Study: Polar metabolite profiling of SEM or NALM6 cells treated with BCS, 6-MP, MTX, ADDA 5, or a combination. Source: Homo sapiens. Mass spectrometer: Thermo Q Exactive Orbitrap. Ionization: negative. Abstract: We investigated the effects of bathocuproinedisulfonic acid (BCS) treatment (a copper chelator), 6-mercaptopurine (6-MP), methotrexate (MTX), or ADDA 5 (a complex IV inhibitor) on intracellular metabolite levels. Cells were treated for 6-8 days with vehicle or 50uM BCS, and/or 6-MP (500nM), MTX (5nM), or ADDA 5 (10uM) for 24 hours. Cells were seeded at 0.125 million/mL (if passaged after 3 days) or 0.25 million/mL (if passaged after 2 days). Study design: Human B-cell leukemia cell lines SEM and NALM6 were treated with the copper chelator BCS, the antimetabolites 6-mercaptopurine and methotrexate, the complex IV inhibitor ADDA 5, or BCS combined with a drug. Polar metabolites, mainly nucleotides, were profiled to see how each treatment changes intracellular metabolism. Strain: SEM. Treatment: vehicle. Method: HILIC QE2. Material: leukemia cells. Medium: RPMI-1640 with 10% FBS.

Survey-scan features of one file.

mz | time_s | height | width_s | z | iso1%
489.853 | 1129 | 3.2e5 | 20 | - | -
228.947 | 1129 | 3.1e5 | 17 | - | -
449.861 | 1129 | 2.8e5 | 27 | - | -
163.995 | 1129 | 2.6e5 | 33 | - | -
161.977 | 1129 | 2.5e5 | 13 | - | -
400.904 | 1129 | 1.8e5 | 16 | - | -
335.398 | 1129 | 1.8e5 | 23 | - | -
294.926 | 1129 | 1.5e5 | 7 | - | -
402.372 | 1129 | 1.5e5 | 15 | - | -
76.200 | 1129 | 1.4e5 | 10 | - | -
453.850 | 1131 | 1.8e6 | 23 | - | -
825.732 | 1131 | 1.2e6 | 26 | - | -
162.968 | 1131 | 8.9e5 | 38 | - | -
228.944 | 1131 | 7.5e5 | 19 | - | -
614.803 | 1131 | 6.7e5 | 25 | - | -
719.265 | 1131 | 6.3e5 | 23 | - | -
164.979 | 1131 | 5.9e5 | 38 | - | -
754.086 | 1131 | 5.1e5 | 25 | - | -
334.917 | 1131 | 4.8e5 | 31 | - | -
294.921 | 1131 | 4.4e5 | 31 | - | -
860.050 | 1131 | 4.2e5 | 25 | - | -
873.382 | 1131 | 4.1e5 | 28 | - | -
739.762 | 1131 | 3.7e5 | 25 | - | -
394.852 | 1131 | 3.3e5 | 23 | - | -
294.890 | 1131 | 3.2e5 | 22 | - | -
873.716 | 1131 | 2.2e5 | 6 | - | -
118.943 | 1131 | 1.9e5 | 43 | - | -
98.025 | 1131 | 1.7e5 | 12 | - | -
73.978 | 1131 | 1.6e5 | 10 | - | -
70.313 | 1131 | 1.5e5 | 12 | - | -
684.111 | 1131 | 1.5e5 | 12 | - | -
401.370 | 1132 | 1.9e6 | 26 | - | -
580.814 | 1132 | 2.2e5 | 25 | - | -
96.988 | 1132 | 2.0e6 | 42 | - | -
162.955 | 1132 | 7.4e5 | 23 | - | -
666.282 | 1132 | 6.3e5 | 21 | - | -
732.094 | 1132 | 4.0e5 | 28 | - | -
400.846 | 1132 | 4.0e5 | 23 | - | -
156.956 | 1132 | 3.0e5 | 22 | - | -
165.974 | 1132 | 2.6e5 | 20 | - | -
720.768 | 1132 | 2.1e5 | 12 | - | -
228.951 | 1132 | 1.7e5 | 9 | - | -
100.002 | 1132 | 1.7e5 | 17 | - | -
100.219 | 1132 | 1.4e5 | 30 | - | -
864.723 | 1134 | 1.2e6 | 25 | - | -
739.261 | 1134 | 5.5e5 | 23 | - | -
402.884 | 1134 | 4.5e5 | 23 | - | -
878.715 | 1134 | 2.6e5 | 12 | - | -
246.943 | 1134 | 1.8e5 | 27 | - | -
127.005 | 1134 | 1.6e5 | 6 | - | -
648.120 | 1134 | 1.5e5 | 23 | - | -
134.975 | 1135 | 2.0e5 | 39 | - | -
228.917 | 1135 | 1.7e5 | 4 | - | -
271.946 | 1135 | 1.6e5 | 3 | - | -
122.964 | 1137 | 2.6e5 | 6 | - | -
335.057 | 1137 | 1.4e5 | 20 | - | -
295.037 | 1138 | 1.5e5 | 20 | - | -
401.083 | 1138 | 1.4e5 | 10 | - | -
228.843 | 1138 | 2.2e5 | 6 | - | -
162.972 | 1138 | 1.7e5 | 9 | - | -
224.907 | 1138 | 1.5e5 | 9 | - | -
127.005 | 1140 | 1.7e5 | 15 | - | -
294.772 | 1140 | 1.5e5 | 9 | - | -
229.022 | 1141 | 2.0e5 | 6 | - | -
162.955 | 1142 | 4.8e5 | 9 | - | -
966.016 | 1142 | 2.1e5 | 9 | - | -
229.024 | 1144 | 3.0e5 | 16 | - | -
122.974 | 1144 | 2.7e5 | 18 | - | -
228.917 | 1144 | 2.0e5 | 7 | - | -
944.027 | 1144 | 1.4e5 | 10 | - | -
162.907 | 1147 | 2.4e5 | 9 | - | -
122.933 | 1148 | 1.4e5 | 12 | - | -
214.000 | 1151 | 1.9e5 | 28 | - | -
94.981 | 1153 | 2.0e6 | 7 | - | -
99.009 | 1154 | 2.3e5 | 28 | - | -
852.714 | 1156 | 1.6e5 | 9 | - | -
620.786 | 1157 | 1.9e5 | 7 | 1 | 27
375.870 | 1157 | 3.4e5 | 9 | - | -
673.770 | 1157 | 2.5e5 | 6 | 1 | 13
640.782 | 1157 | 2.3e5 | 7 | - | -
693.765 | 1157 | 2.1e5 | 9 | - | -
779.734 | 1157 | 2.1e5 | 7 | 1 | 35
746.746 | 1157 | 2.0e5 | 9 | - | -
726.751 | 1157 | 1.9e5 | 9 | - | -
799.730 | 1157 | 1.8e5 | 9 | - | -
567.803 | 1157 | 1.4e5 | 7 | 1 | 16
905.695 | 1157 | 1.4e5 | 7 | - | -
832.715 | 1157 | 1.4e5 | 9 | - | -
408.855 | 1159 | 4.5e5 | 9 | 1 | 11
355.873 | 1159 | 3.9e5 | 9 | 1 | 8
840.705 | 1159 | 3.8e5 | 9 | 1 | 11
734.738 | 1159 | 2.9e5 | 8 | - | -
946.670 | 1159 | 2.2e5 | 9 | - | -
587.799 | 1159 | 1.5e5 | 7 | 1 | 19
628.773 | 1160 | 3.8e5 | 8 | 1 | 14
562.800 | 1160 | 2.2e5 | 12 | 1 | 9
350.871 | 1160 | 1.3e6 | 11 | - | -
456.835 | 1160 | 7.2e5 | 11 | 1 | 7
80.965 | 1160 | 5.9e5 | 88 | - | -
522.806 | 1160 | 4.8e5 | 11 | 1 | 5
284.898 | 1160 | 2.0e5 | 12 | - | -
648.769 | 1160 | 1.8e5 | 7 | 1 | 21
310.878 | 1161 | 1.7e6 | 12 | 1 | 5
416.842 | 1161 | 1.2e6 | 11 | 1 | 7
383.856 | 1161 | 1.4e5 | 6 | 1 | 20
856.678 | 1162 | 2.1e5 | 8 | - | -
363.860 | 1162 | 1.9e5 | 8 | 1 | 14
750.713 | 1162 | 1.9e5 | 8 | - | -
644.747 | 1163 | 2.2e5 | 8 | 1 | 23
578.774 | 1163 | 1.9e5 | 9 | 1 | 5
472.809 | 1163 | 4.2e5 | 9 | 1 | 6
424.829 | 1163 | 2.1e5 | 7 | 1 | 17
766.687 | 1163 | 1.5e5 | 8 | - | -
872.652 | 1163 | 1.4e5 | 8 | - | -
538.780 | 1164 | 2.8e5 | 9 | 1 | 8
178.935 | 1165 | 2.0e6 | 18 | - | -
432.816 | 1165 | 8.2e5 | 9 | 1 | 6
366.845 | 1165 | 7.7e5 | 12 | - | -
660.721 | 1165 | 1.8e5 | 8 | 1 | 28
326.852 | 1166 | 1.2e6 | 14 | 1 | 3
488.783 | 1166 | 3.4e5 | 11 | 1 | 3
676.696 | 1166 | 1.6e5 | 8 | 1 | 23
594.748 | 1166 | 1.5e5 | 8 | - | -
554.755 | 1167 | 2.4e5 | 9 | 1 | 7
260.880 | 1168 | 1.7e6 | 17 | 1 | 3
448.790 | 1168 | 5.8e5 | 12 | 1 | 9
140.941 | 1168 | 1.9e5 | 27 | - | -
161.959 | 1168 | 1.7e5 | 26 | - | -
156.953 | 1168 | 1.6e5 | 26 | - | -
570.729 | 1169 | 2.1e5 | 11 | - | -
504.756 | 1169 | 2.8e5 | 14 | 1 | 6
692.670 | 1169 | 1.4e5 | 9 | 1 | 29
182.932 | 1171 | 7.0e5 | 27 | - | -
262.878 | 1172 | 2.4e5 | 17 | - | -
194.909 | 1174 | 4.2e5 | 28 | - | -
154.917 | 1177 | 9.2e5 | 25 | - | -
198.906 | 1177 | 7.3e5 | 26 | - | -
292.828 | 1180 | 6.1e5 | 22 | 1 | 3
374.774 | 1182 | 3.7e5 | 23 | 1 | 4
162.961 | 1183 | 1.7e6 | 6 | - | -
244.906 | 1183 | 1.5e6 | 3 | - | -
310.878 | 1183 | 6.7e5 | 3 | - | -
228.932 | 1183 | 6.1e5 | 4 | - | -
366.845 | 1183 | 5.2e5 | 3 | - | -
432.816 | 1183 | 3.9e5 | 3 | - | -
188.940 | 1183 | 3.9e5 | 6 | - | -
350.871 | 1183 | 3.3e5 | 4 | - | -
488.782 | 1183 | 2.6e5 | 3 | - | -
554.755 | 1183 | 1.7e5 | 3 | - | -
570.729 | 1183 | 1.6e5 | 6 | - | -
472.809 | 1183 | 1.5e5 | 5 | - | -
430.740 | 1185 | 1.9e5 | 20 | - | -
